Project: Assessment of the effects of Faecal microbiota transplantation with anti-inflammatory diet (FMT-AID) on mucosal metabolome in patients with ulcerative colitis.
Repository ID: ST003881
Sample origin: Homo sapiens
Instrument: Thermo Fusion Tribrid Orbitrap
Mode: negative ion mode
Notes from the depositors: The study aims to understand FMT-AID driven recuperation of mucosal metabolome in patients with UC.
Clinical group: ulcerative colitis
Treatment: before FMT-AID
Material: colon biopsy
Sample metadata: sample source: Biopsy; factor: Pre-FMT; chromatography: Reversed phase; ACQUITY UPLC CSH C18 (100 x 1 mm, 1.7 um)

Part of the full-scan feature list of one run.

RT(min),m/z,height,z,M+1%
11.45,344.281,1.7e4,-,-
11.45,165.019,9.1e3,-,-
11.45,768.556,7.9e3,-,-
11.45,276.161,7.5e3,-,-
11.48,109.071,1.7e4,-,-
11.48,749.583,1.3e4,-,-
11.48,311.179,1.3e4,-,-
11.48,856.605,1.2e4,-,-
11.48,654.441,1.0e4,-,-
11.48,327.127,8.7e3,-,-
11.51,468.310,7.4e4,1,26
11.51,486.299,7.3e4,1,28
11.51,536.209,6.3e4,1,29
11.51,436.301,6.0e4,1,21
11.51,973.797,5.6e4,1,62
11.51,436.185,3.2e4,-,-
11.51,566.242,3.2e4,-,-
11.51,325.217,2.6e4,-,-
11.51,401.143,2.3e4,-,-
11.51,409.272,1.9e4,-,-
11.51,325.196,1.6e4,-,-
11.51,572.258,1.5e4,-,-
11.51,436.311,1.5e4,-,-
11.51,327.291,1.5e4,-,-
11.51,227.202,1.2e4,-,-
11.51,210.098,1.0e4,-,-
11.51,381.232,9.9e3,-,-
11.51,339.212,9.7e3,-,-
11.51,239.129,9.1e3,-,-
11.54,400.343,2.5e4,-,-
11.54,376.286,1.6e4,-,-
11.54,431.175,1.5e4,-,-
11.54,449.148,1.0e4,-,-
11.54,534.282,9.0e3,-,-
11.57,277.217,2.0e4,-,-
11.57,810.530,7.5e3,-,-
11.60,311.158,1.3e4,-,-
11.60,295.137,1.0e4,-,-
11.63,209.095,1.0e5,-,-
11.63,830.593,7.5e4,1,50
11.63,550.352,3.2e4,-,-
11.63,265.157,2.5e4,-,-
11.63,570.466,1.8e4,-,-
11.63,397.227,1.5e4,-,-
11.63,774.546,1.3e4,-,-
11.63,544.268,1.2e4,-,-
11.63,572.293,1.2e4,-,-
11.63,800.546,1.0e4,-,-
11.63,300.152,1.0e4,-,-
11.63,311.109,9.4e3,-,-
11.63,838.597,7.9e3,-,-
11.66,580.495,1.0e5,1,37
11.66,275.169,9.9e4,-,-
11.66,854.593,6.1e4,1,62
11.66,309.175,5.8e4,1,19
11.66,285.126,5.0e4,1,16
11.66,776.545,4.3e4,-,-
11.66,573.485,4.0e4,-,-
11.66,568.495,3.8e4,1,42
11.66,392.208,2.6e4,-,-
11.66,610.542,2.2e4,-,-
11.66,626.537,1.7e4,-,-
11.66,598.308,1.7e4,-,-
11.66,325.175,1.6e4,-,-
11.66,530.325,1.4e4,-,-
11.66,370.297,1.3e4,-,-
11.66,325.121,1.2e4,-,-
11.66,379.269,1.1e4,-,-
11.66,168.030,1.1e4,-,-
11.66,533.289,1.1e4,-,-
11.66,853.580,1.0e4,-,-
11.66,506.287,9.8e3,-,-
11.66,138.020,8.9e3,-,-
11.66,125.035,8.2e3,-,-
11.66,180.030,7.1e3,-,-
11.69,668.457,8.7e4,1,51
11.69,574.478,3.4e4,-,-
11.69,580.362,2.7e4,-,-
11.69,408.216,1.8e4,-,-
11.69,531.273,1.7e4,-,-
11.69,508.341,1.6e4,-,-
11.69,667.444,1.5e4,-,-
11.69,342.183,1.3e4,-,-
11.69,321.211,1.0e4,-,-
11.69,453.232,9.6e3,-,-
11.69,399.231,8.1e3,-,-
11.69,556.331,7.8e3,-,-
11.69,156.067,7.7e3,-,-
11.72,599.501,5.4e4,-,-
11.72,91.013,3.3e4,-,-
11.72,598.274,1.7e4,-,-
11.72,325.249,1.0e4,-,-
11.72,311.229,9.2e3,-,-
11.72,558.466,7.2e3,-,-
11.75,592.257,4.1e4,1,29
11.75,562.224,2.7e4,1,37
11.75,443.248,1.8e4,-,-
11.75,112.051,1.6e4,-,-
11.75,353.306,1.0e4,-,-
11.75,559.305,9.9e3,-,-
11.78,492.310,4.2e4,-,-
11.78,525.303,3.9e4,-,-
11.78,494.325,1.9e4,-,-
11.78,187.942,1.5e4,-,-
11.78,666.441,1.3e4,-,-
11.78,311.179,1.3e4,-,-
11.78,401.148,1.3e4,-,-
11.78,84.990,1.3e4,-,-
11.78,660.245,1.2e4,-,-
11.78,174.960,1.2e4,-,-
11.78,375.276,1.1e4,-,-
11.78,597.485,1.1e4,-,-
11.78,253.217,1.1e4,-,-
11.80,341.179,6.3e4,-,-
11.80,571.289,4.5e4,-,-
11.80,102.933,3.7e4,-,-
11.80,548.298,2.1e4,-,-
11.80,642.363,1.4e4,-,-
11.80,174.931,1.2e4,-,-
11.80,719.273,1.0e4,-,-
11.80,433.236,1.0e4,-,-
11.80,670.462,1.0e4,-,-
11.83,552.367,8.0e4,1,32
11.83,621.306,2.1e4,-,-
11.83,600.504,2.0e4,-,-
11.83,312.973,1.6e4,-,-
11.83,441.127,1.5e4,-,-
11.83,68.996,1.2e4,-,-
11.83,232.932,1.1e4,-,-
11.83,601.326,9.5e3,-,-
11.86,194.924,8.2e4,-,-
11.86,148.919,4.6e4,-,-
11.86,100.935,1.8e4,-,-
11.86,291.164,1.6e4,-,-
11.86,455.142,1.5e4,-,-
11.86,104.929,1.5e4,-,-
11.86,257.919,1.1e4,-,-
11.86,244.948,1.0e4,-,-
11.86,308.907,1.0e4,-,-
11.86,114.056,7.6e3,-,-
11.89,207.012,4.4e4,-,-
11.89,160.977,2.8e4,-,-
11.89,302.634,2.5e4,-,-
11.89,574.423,2.2e4,-,-
11.89,226.966,2.1e4,-,-
11.89,333.136,2.0e4,-,-
11.89,660.369,1.5e4,-,-
11.89,367.159,1.3e4,-,-
11.89,196.922,1.3e4,-,-
11.89,251.020,1.1e4,-,-
11.89,281.143,1.0e4,-,-
11.89,278.875,9.7e3,-,-
11.89,117.936,8.3e3,-,-
11.89,307.159,8.3e3,-,-
11.89,469.158,8.1e3,-,-
11.92,322.887,5.3e4,-,-
11.92,379.156,5.2e4,1,24
11.92,393.172,5.2e4,1,26
11.92,464.315,3.6e4,1,36
11.92,407.188,3.0e4,-,-
11.92,243.947,2.9e4,-,-
11.92,365.141,2.7e4,-,-
11.92,204.957,2.6e4,-,-
11.92,262.912,2.5e4,-,-
11.92,324.883,2.1e4,-,-
11.92,132.948,2.1e4,-,-
11.92,136.894,1.7e4,-,-
11.92,155.002,1.6e4,-,-
11.92,172.958,1.5e4,-,-
11.92,510.253,1.4e4,-,-
11.92,218.963,1.1e4,-,-
11.92,243.033,1.1e4,-,-
11.92,150.934,9.1e3,-,-
11.95,154.974,7.4e4,-,-
11.95,188.894,5.9e4,-,-
11.95,260.902,4.2e4,-,-
11.95,146.901,4.1e4,-,-
11.95,144.904,4.0e4,-,-
11.95,145.923,3.7e4,-,-
11.95,390.874,3.2e4,-,-
11.95,259.028,3.0e4,-,-
11.95,194.906,2.9e4,-,-
11.95,218.972,2.6e4,-,-
11.95,130.929,2.1e4,-,-
11.95,216.977,2.0e4,-,-
11.95,258.878,2.0e4,-,-
11.95,100.935,2.0e4,-,-
11.95,148.939,2.0e4,-,-
11.95,192.889,2.0e4,-,-
11.95,130.947,1.8e4,-,-
11.95,288.937,1.5e4,-,-
11.95,174.961,1.4e4,-,-
11.95,156.996,1.4e4,-,-
11.95,83.931,1.3e4,-,-
11.95,209.919,9.0e3,-,-
11.95,169.014,8.9e3,-,-
11.95,112.988,8.6e3,-,-
11.95,460.858,8.5e3,-,-
11.98,198.923,1.0e5,-,-
11.98,154.933,8.2e4,-,-
11.98,244.972,7.9e4,-,-
11.98,200.920,5.6e4,-,-
11.98,156.930,5.5e4,-,-
11.98,182.859,5.4e4,-,-
11.98,133.923,5.4e4,-,-
11.98,190.891,5.2e4,-,-
11.98,172.991,5.2e4,-,-
11.98,138.869,5.0e4,-,-
11.98,266.910,4.9e4,-,-
11.98,202.918,4.2e4,-,-
11.98,138.871,4.1e4,-,-
11.98,182.861,3.9e4,-,-
11.98,328.881,3.3e4,-,-
11.98,110.943,3.3e4,-,-
11.98,184.858,3.1e4,-,-
11.98,268.907,3.0e4,-,-
11.98,256.881,2.5e4,-,-
11.98,140.868,2.4e4,-,-
11.98,334.898,2.4e4,-,-
11.98,270.906,2.2e4,-,-
11.98,402.885,2.2e4,-,-
11.98,112.940,2.1e4,-,-
11.98,330.878,1.9e4,-,-
11.98,502.860,1.6e4,-,-
11.98,396.868,1.5e4,-,-
11.98,308.970,1.4e4,-,-
11.98,114.939,1.3e4,-,-
11.98,208.922,1.2e4,-,-
11.98,392.870,1.2e4,-,-
11.98,404.882,1.1e4,-,-
12.01,102.932,8.1e4,-,-
12.01,117.919,6.8e4,-,-
12.01,174.829,5.3e4,-,-
12.01,158.928,3.3e4,-,-
12.01,159.947,2.1e4,-,-
12.01,100.926,1.9e4,-,-
12.01,100.944,1.8e4,-,-
12.01,115.934,1.7e4,-,-
12.01,330.899,1.6e4,-,-
12.01,336.895,1.6e4,-,-
12.01,324.869,1.4e4,-,-
12.01,202.961,1.4e4,-,-
12.01,606.275,1.4e4,-,-
12.01,174.952,1.1e4,-,-
12.01,112.972,1.0e4,-,-
12.01,373.905,9.9e3,-,-
12.01,188.986,9.8e3,-,-
12.01,213.964,9.7e3,-,-
12.04,260.916,5.6e4,-,-
12.04,166.994,3.6e4,-,-
12.04,506.197,2.3e4,-,-
12.04,328.890,2.0e4,-,-
12.04,176.826,2.0e4,-,-
12.04,130.947,1.6e4,-,-
12.04,134.922,1.5e4,-,-
12.04,362.873,1.2e4,-,-
12.04,197.009,9.5e3,-,-
12.04,282.937,8.3e3,-,-
12.04,638.835,7.9e3,-,-
12.07,230.956,9.3e4,-,-
12.07,440.889,8.0e4,-,-
12.07,508.877,4.6e4,-,-
12.07,328.904,4.4e4,-,-
12.07,174.827,3.0e4,-,-
12.07,294.954,2.8e4,-,-
12.07,287.612,2.3e4,-,-
12.07,396.891,2.2e4,-,-
12.07,100.922,2.0e4,-,-
12.07,458.862,2.0e4,-,-
12.07,142.929,1.7e4,-,-
12.07,115.907,1.7e4,-,-
12.07,130.928,1.6e4,-,-
12.07,394.892,1.5e4,-,-
12.07,434.872,1.5e4,-,-
12.07,126.979,1.4e4,-,-
12.07,240.075,1.3e4,-,-
12.07,414.890,1.3e4,-,-
12.07,116.915,1.3e4,-,-
12.07,171.012,1.2e4,-,-
12.07,430.860,1.2e4,-,-
12.07,398.887,1.1e4,-,-
12.07,482.877,1.1e4,-,-
12.07,248.073,1.1e4,-,-
12.07,334.969,1.1e4,-,-
12.07,388.874,9.9e3,-,-
12.07,197.963,8.4e3,-,-
12.07,249.964,7.7e3,-,-
12.10,446.906,5.9e4,-,-
12.10,198.932,5.5e4,-,-
12.10,185.038,3.4e4,-,-
12.10,270.971,3.3e4,-,-
12.10,315.127,2.6e4,-,-
12.10,130.929,2.6e4,-,-
12.10,280.938,2.0e4,-,-
12.10,251.031,1.7e4,-,-
12.10,570.847,1.5e4,-,-
12.10,182.900,1.3e4,-,-
12.10,299.919,1.2e4,-,-
12.10,174.981,1.2e4,-,-
12.10,246.062,1.1e4,-,-
12.10,230.997,1.1e4,-,-
12.10,256.992,1.1e4,-,-
12.10,184.950,1.1e4,-,-
12.10,245.565,1.0e4,-,-
12.10,254.073,1.0e4,-,-
12.10,321.905,8.3e3,-,-
12.13,266.036,5.6e4,-,-
12.13,246.075,5.6e4,2,27
12.13,192.993,5.3e4,-,-
12.13,231.052,4.8e4,-,-
12.13,91.013,3.5e4,-,-
12.13,284.878,2.7e4,-,-
12.13,233.057,2.6e4,-,-
12.13,320.953,1.8e4,-,-
12.13,374.907,1.6e4,-,-
12.13,130.960,1.5e4,-,-
12.13,302.899,1.4e4,-,-
12.13,216.922,1.4e4,-,-
12.13,170.944,1.3e4,-,-
12.13,334.906,1.2e4,-,-
12.13,323.125,1.2e4,-,-
12.13,130.948,1.0e4,-,-
12.13,336.856,9.0e3,-,-
12.13,550.865,8.5e3,-,-
12.16,202.997,8.1e4,2,21
12.16,267.044,7.3e4,2,23
12.16,238.932,3.7e4,-,-
12.16,368.890,3.5e4,-,-
12.16,514.894,3.3e4,-,-
12.16,576.864,2.8e4,-,-
12.16,436.877,2.1e4,-,-
12.16,452.923,2.0e4,-,-
12.16,238.078,2.0e4,-,-
12.16,224.062,1.8e4,-,-
12.16,258.021,1.8e4,-,-
12.16,236.026,1.5e4,-,-
12.16,266.053,1.4e4,-,-
12.16,259.010,1.3e4,-,-
12.16,644.852,1.3e4,-,-
12.16,262.070,1.2e4,-,-
12.16,526.849,1.1e4,-,-
12.16,464.878,1.1e4,-,-
12.16,396.877,1.1e4,-,-
12.16,250.888,9.9e3,-,-
12.16,296.890,8.5e3,-,-
12.19,140.986,9.7e4,-,-
12.19,90.994,3.7e4,-,-
12.19,384.936,3.2e4,-,-
12.19,242.976,3.1e4,-,-
12.19,254.054,2.1e4,-,-
12.19,266.018,2.0e4,-,-
12.19,188.903,1.6e4,-,-
12.19,327.921,1.2e4,-,-
12.19,442.894,1.2e4,-,-
12.19,308.916,1.1e4,-,-
12.19,314.055,1.1e4,-,-
12.19,233.067,8.9e3,-,-
12.19,122.975,8.1e3,-,-
12.19,572.852,7.2e3,-,-
12.22,152.978,8.6e4,-,-
12.22,582.881,1.7e4,-,-
12.22,266.538,1.5e4,-,-
12.22,266.919,1.2e4,-,-
12.22,164.998,1.2e4,-,-
12.22,178.963,9.5e3,-,-
12.22,420.907,8.5e3,-,-
12.25,300.902,4.4e4,-,-
12.25,228.960,3.4e4,-,-
12.25,306.919,3.2e4,-,-
12.25,185.911,2.6e4,-,-
12.25,259.934,2.3e4,-,-
12.25,294.885,1.7e4,-,-
12.25,247.065,1.2e4,-,-
12.25,498.848,1.0e4,-,-
12.25,91.008,9.0e3,-,-
12.28,91.013,2.8e4,-,-
12.28,306.938,2.1e4,-,-
12.28,100.926,1.6e4,-,-
12.28,504.865,1.3e4,-,-
12.28,520.910,9.5e3,-,-
12.28,243.890,9.4e3,-,-
12.28,323.029,9.0e3,-,-
12.28,566.835,8.7e3,-,-
12.28,136.932,7.7e3,-,-
12.28,110.025,6.5e3,-,-
12.31,256.955,6.5e4,-,-
12.31,240.929,1.5e4,-,-
12.31,100.935,1.1e4,-,-
12.31,271.228,6.7e3,-,-
12.34,104.954,6.2e4,-,-
12.34,234.912,2.1e4,-,-
12.34,207.968,2.1e4,-,-
12.34,195.953,1.0e4,-,-
12.34,318.875,1.0e4,-,-
12.34,235.858,8.6e3,-,-
12.37,119.947,7.9e4,-,-
12.37,91.001,2.8e4,-,-
12.37,299.924,9.5e3,-,-
12.37,358.861,7.2e3,-,-
12.40,232.915,5.9e4,-,-
